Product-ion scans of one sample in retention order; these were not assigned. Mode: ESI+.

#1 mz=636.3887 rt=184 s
Weak (up to 10%)	87.043, 90.063, 91.015, 103.037, 117.087, 120.079, 131.071, 134.090, 157.082, 175.069, 179.112, 195.068, 221.137, 254.147, 265.172, 309.191, 327.199, 353.219, 354.220, 393.066, 397.100, 397.232, 415.269, 428.068, 441.273, 442.268, 481.162, 503.319, 523.566, 529.329, 548.336, 591.359
Strong (over 10%)	89.059, 133.085, 177.110, 636.385

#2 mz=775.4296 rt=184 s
Weak (up to 10%)	133.085, 186.882, 194.107, 195.043, 243.125, 254.056, 299.073, 350.033, 352.144, 357.162, 373.216, 382.981, 403.098, 420.948, 441.076, 442.776, 517.131, 522.878, 549.309, 558.173, 581.249, 589.939, 590.377, 606.137, 623.159, 627.180, 670.561, 672.741, 706.236, 747.983, 754.447, 767.143, 771.491, 772.494, 773.463
Strong (over 10%)	775.432

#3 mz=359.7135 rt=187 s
Weak (up to 10%)	209.007, 256.104, 337.037
Strong (over 10%)	88.927, 89.059, 124.080, 126.092, 133.085, 134.086, 144.076, 166.089, 177.110, 183.081, 188.103, 189.043, 194.908, 207.053, 210.115, 211.066, 211.132, 218.096, 233.071, 276.155, 283.178, 303.110, 315.155, 321.115, 337.169, 337.678, 340.702, 351.204, 351.709

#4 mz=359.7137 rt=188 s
Strong (over 10%)	86.096, 87.099, 89.056, 89.987, 102.070, 125.080, 133.086, 144.077, 166.089, 176.097, 177.109, 183.083, 188.103, 195.085, 196.084, 210.118, 218.096, 232.125, 233.074, 239.056, 240.113, 249.123, 251.073, 262.116, 263.862, 280.125, 286.153, 315.151, 329.168, 337.392, 344.205, 349.747, 351.175, 351.201, 351.700

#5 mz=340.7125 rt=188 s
Weak (up to 10%)	87.042, 115.079, 131.067, 134.085, 142.979, 145.081, 146.094, 174.111, 178.116, 179.080, 179.119, 181.059, 182.123, 195.124, 199.126, 204.045, 206.087, 206.907, 214.979, 218.121, 221.116, 278.920, 293.146, 304.161, 322.166, 332.681, 338.321
Strong (over 10%)	80.056, 89.058, 102.068, 124.080, 133.086, 155.099, 177.111, 265.163

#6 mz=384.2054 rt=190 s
Weak (up to 10%)	89.057, 90.060, 120.046, 133.085, 136.074, 140.079, 144.073, 166.089, 180.062, 188.099, 232.128, 239.141, 294.151, 340.084, 351.705, 359.684, 365.191, 367.149, 373.719, 374.221, 381.693
Strong (over 10%)	384.204

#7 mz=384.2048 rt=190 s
Weak (up to 10%)	84.058, 89.060, 90.064, 133.087, 144.080, 166.094, 177.112, 178.157, 188.103, 189.041, 207.059, 210.121, 232.129, 240.914, 254.148, 265.163, 295.163, 325.220, 331.204, 365.138, 371.823, 373.221, 373.729, 374.721, 381.697, 382.135, 382.191
Strong (over 10%)	384.204

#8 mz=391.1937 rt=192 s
Weak (up to 10%)	87.038, 103.041, 133.082, 145.018, 150.071, 163.101, 210.109, 215.116, 232.131, 233.071, 247.030, 254.137, 258.107, 269.115, 272.942, 289.129, 306.069, 317.959, 320.996, 341.182, 344.902, 346.111, 351.703, 358.189, 373.965, 376.217
Strong (over 10%)	391.193

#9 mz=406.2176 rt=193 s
Weak (up to 10%)	135.087, 136.034, 144.075, 164.050, 166.055, 166.085, 177.111, 188.100, 190.096, 207.054, 210.111, 225.051, 232.131, 254.141, 261.158, 294.132, 349.205, 351.208, 363.701, 366.686, 387.983, 395.229, 395.734, 396.223, 403.205, 403.712
Strong (over 10%)	89.060, 133.085, 406.218

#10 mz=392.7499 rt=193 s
Weak (up to 10%)	80.056, 84.088, 95.049, 100.934, 107.070, 111.076, 124.081, 133.115, 134.089, 136.922, 140.055, 164.100, 173.073, 210.120, 219.124, 221.069, 232.127, 265.166, 283.176, 295.884, 350.250, 358.348, 379.219
Strong (over 10%)	87.047, 89.059, 90.062, 102.067, 133.083, 155.096, 166.091, 177.111, 188.101, 199.123, 221.136, 309.184, 391.195

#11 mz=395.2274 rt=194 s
Weak (up to 10%)	91.983, 125.084, 131.071, 187.099, 199.121, 208.143, 211.110, 277.094, 290.080, 309.186, 336.145, 345.223, 353.203, 362.228, 371.225, 374.220, 375.195, 387.253, 393.258
Strong (over 10%)	89.058, 90.064, 107.068, 124.081, 133.086, 144.077, 155.099, 166.090, 177.112, 188.102, 210.116, 221.140, 232.125, 254.139, 384.243

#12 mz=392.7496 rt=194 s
Weak (up to 10%)	87.044, 97.101, 118.095, 124.078, 134.087, 135.093, 135.169, 145.890, 146.094, 155.096, 160.109, 161.052, 188.105, 189.017, 210.117, 219.122, 221.138, 232.132, 265.166, 266.842, 283.138, 350.934, 370.166, 375.212, 385.734, 391.187
Strong (over 10%)	80.053, 89.059, 133.086, 144.078, 177.111, 199.126, 243.156, 384.235

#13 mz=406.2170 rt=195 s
Weak (up to 10%)	79.051, 90.062, 99.991, 133.083, 151.070, 166.090, 171.105, 177.108, 188.103, 189.098, 210.119, 232.129, 236.855, 237.097, 256.997, 257.134, 262.009, 271.139, 276.095, 279.070, 306.118, 333.232, 340.250, 351.261, 365.079, 376.224, 381.205, 395.227, 395.731, 403.715, 404.223
Strong (over 10%)	89.059, 406.219

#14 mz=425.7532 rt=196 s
Weak (up to 10%)	102.068, 110.063, 190.116, 221.139, 229.963, 233.132, 251.078, 304.142, 414.769
Strong (over 10%)	89.059, 133.085, 144.078, 166.088, 174.077, 177.112, 188.104, 199.128, 210.114, 232.131, 233.069, 254.144, 262.126, 384.735, 403.206, 406.249, 417.238, 417.742, 418.246

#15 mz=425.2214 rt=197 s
Weak (up to 10%)	87.046, 134.089, 136.077, 160.058, 163.119, 182.084, 196.092, 199.091, 260.105, 277.095, 287.986, 298.166, 311.084, 328.666, 384.196, 403.201, 417.077
Strong (over 10%)	89.060, 133.085, 144.078, 166.090, 177.110, 188.107, 210.119, 221.140, 406.254, 417.240, 417.745, 425.224

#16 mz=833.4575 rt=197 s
Strong (over 10%)	91.064, 120.044, 136.921, 209.131, 221.138, 247.062, 247.929, 251.160, 255.091, 258.928, 334.094, 398.899, 427.097, 450.814, 481.297, 489.310, 507.776, 535.351, 538.791, 549.083, 613.397, 628.584, 655.671, 676.110, 690.886, 690.932, 691.042, 692.728, 698.258, 731.002, 743.294, 776.575, 783.182, 812.488, 829.518, 830.541

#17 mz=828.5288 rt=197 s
Strong (over 10%)	89.058, 117.089, 133.058, 133.085, 137.066, 177.108, 203.120, 213.088, 214.021, 219.132, 245.189, 257.972, 296.866, 314.115, 318.016, 342.355, 344.133, 361.096, 367.164, 370.209, 401.157, 468.287, 496.178, 564.229, 564.869, 584.278, 598.985, 609.399, 613.992, 618.267, 678.014, 714.528, 739.501, 745.573, 773.140, 811.480

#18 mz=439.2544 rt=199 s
Weak (up to 10%)	80.055, 90.062, 134.088, 166.066, 167.094, 188.105, 190.118, 199.129, 232.107, 232.127, 232.932, 233.077, 243.152, 254.139, 265.165, 283.171, 303.147, 309.205, 310.196, 331.171, 405.464, 428.257
Strong (over 10%)	89.060, 124.082, 133.086, 144.077, 155.098, 166.092, 177.111, 210.117, 221.141, 439.252

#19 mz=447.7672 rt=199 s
Strong (over 10%)	89.058, 90.064, 111.073, 133.085, 144.075, 155.098, 166.089, 173.059, 177.112, 184.851, 188.104, 199.119, 201.102, 210.114, 212.960, 221.141, 231.083, 232.127, 233.134, 251.077, 254.136, 265.170, 276.154, 314.089, 430.264, 436.780, 439.253, 439.755, 440.259, 440.750, 446.216, 447.772

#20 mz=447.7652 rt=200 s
Weak (up to 10%)	102.066, 137.976, 145.077, 178.119, 189.037, 222.216, 240.118, 283.166, 374.697, 425.072, 439.721
Strong (over 10%)	89.060, 117.092, 133.085, 144.077, 166.089, 177.113, 188.101, 210.119, 221.135, 232.129, 243.155, 417.745, 428.272, 439.251, 439.758, 446.211

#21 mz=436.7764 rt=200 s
Weak (up to 10%)	87.041, 89.005, 102.067, 146.095, 150.058, 155.098, 159.050, 175.097, 178.114, 179.098, 182.077, 187.792, 189.101, 206.111, 234.011, 320.168, 406.761, 428.294, 435.253
Strong (over 10%)	89.059, 107.072, 124.087, 133.086, 144.075, 166.091, 177.112, 188.102, 210.115, 221.137, 222.138, 435.217

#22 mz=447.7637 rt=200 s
Weak (up to 10%)	210.115, 237.084, 252.154, 254.118, 287.179, 377.255, 395.728, 406.766, 410.232, 417.238, 440.267
Strong (over 10%)	87.043, 89.058, 131.071, 133.082, 134.086, 144.072, 149.023, 166.088, 177.111, 188.100, 193.049, 221.132, 232.131, 240.112, 263.124, 276.159, 316.173, 321.120, 328.262, 439.256, 439.755, 446.250

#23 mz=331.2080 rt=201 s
Weak (up to 10%)	133.964, 134.060, 143.087, 180.981, 184.031, 184.113, 186.017, 188.091, 199.031, 205.051, 220.025, 241.075, 255.115, 274.058, 280.096, 280.988, 287.173, 293.032, 293.153, 300.671, 315.138, 327.886, 329.141, 329.378
Strong (over 10%)	329.197, 331.208

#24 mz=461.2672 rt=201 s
Weak (up to 10%)	102.067, 111.074, 174.105, 176.103, 181.055, 266.157, 298.168, 371.123, 396.312, 458.786
Strong (over 10%)	87.045, 89.058, 90.062, 133.086, 138.095, 144.074, 155.100, 166.091, 167.095, 175.098, 177.112, 188.103, 199.127, 210.116, 221.134, 319.142, 331.782, 353.218, 400.286, 406.236, 419.223, 450.272, 458.231

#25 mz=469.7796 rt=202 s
Weak (up to 10%)	80.054, 113.063, 207.061, 262.125, 265.172, 287.019, 328.179
Strong (over 10%)	87.043, 89.058, 133.086, 144.077, 166.091, 177.110, 195.122, 210.120, 232.131, 233.071, 239.128, 239.171, 240.115, 243.148, 254.145, 276.154, 287.176, 365.093, 387.803, 450.775, 458.790, 461.263, 461.763

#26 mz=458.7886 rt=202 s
Weak (up to 10%)	87.041, 90.065, 99.988, 102.067, 122.065, 164.110, 188.076, 200.130, 230.154, 243.151, 268.124, 311.105, 353.223, 363.182, 402.748, 438.276, 439.253, 451.280
Strong (over 10%)	80.053, 89.059, 111.073, 133.085, 144.075, 155.099, 166.092, 175.094, 177.112, 188.104, 199.123, 210.118, 221.138, 232.128, 254.143, 450.276, 457.237

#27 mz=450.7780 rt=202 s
Weak (up to 10%)	80.058, 117.091, 150.054, 155.144, 176.074, 182.080, 186.119, 200.129, 219.131, 223.130, 233.036, 239.150, 281.105, 287.174, 328.207, 340.210, 375.124, 417.230, 423.699, 432.955, 442.274, 448.196, 448.405, 449.175
Strong (over 10%)	87.046, 89.058, 102.066, 124.080, 133.085, 134.088, 146.094, 155.098, 177.114, 199.123, 221.137, 265.168

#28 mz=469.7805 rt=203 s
Strong (over 10%)	84.083, 89.058, 133.085, 140.069, 144.076, 161.135, 166.084, 177.112, 188.106, 195.093, 196.939, 220.044, 221.136, 232.132, 233.070, 235.111, 250.024, 268.093, 283.166, 290.987, 299.168, 322.115, 345.150, 406.252, 416.200, 425.173, 449.090, 450.265, 450.778, 459.131, 461.267, 461.767, 467.150, 467.263, 468.272

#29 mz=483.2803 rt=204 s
Weak (up to 10%)	87.042, 123.078, 146.092, 155.097, 159.119, 173.094, 178.113, 186.949, 232.128, 237.049, 243.142, 276.147, 317.701, 349.141, 353.228, 391.212, 416.244, 437.152, 441.956, 450.248, 459.951, 472.292, 474.569, 480.246, 483.280
Strong (over 10%)	89.059, 133.085, 144.082, 166.090, 177.114, 188.099, 199.127, 210.113, 221.137, 222.142, 481.261

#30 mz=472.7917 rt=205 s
Weak (up to 10%)	90.062, 102.068, 103.063, 117.089, 131.071, 134.090, 157.087, 166.048, 168.107, 178.118, 193.055, 199.122, 216.082, 232.132, 245.142, 248.936, 259.116, 263.147, 337.208, 341.123, 384.457, 397.236, 428.273, 449.954, 471.162
Strong (over 10%)	80.056, 87.041, 89.058, 124.082, 133.086, 146.094, 155.098, 177.111, 221.135, 243.143, 265.164

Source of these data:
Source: Homo sapiens
Acquired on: maXis
Study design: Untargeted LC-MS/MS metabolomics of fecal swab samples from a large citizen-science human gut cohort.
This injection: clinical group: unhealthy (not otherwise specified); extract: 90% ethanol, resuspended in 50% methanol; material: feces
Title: AmericanGut3K dataset
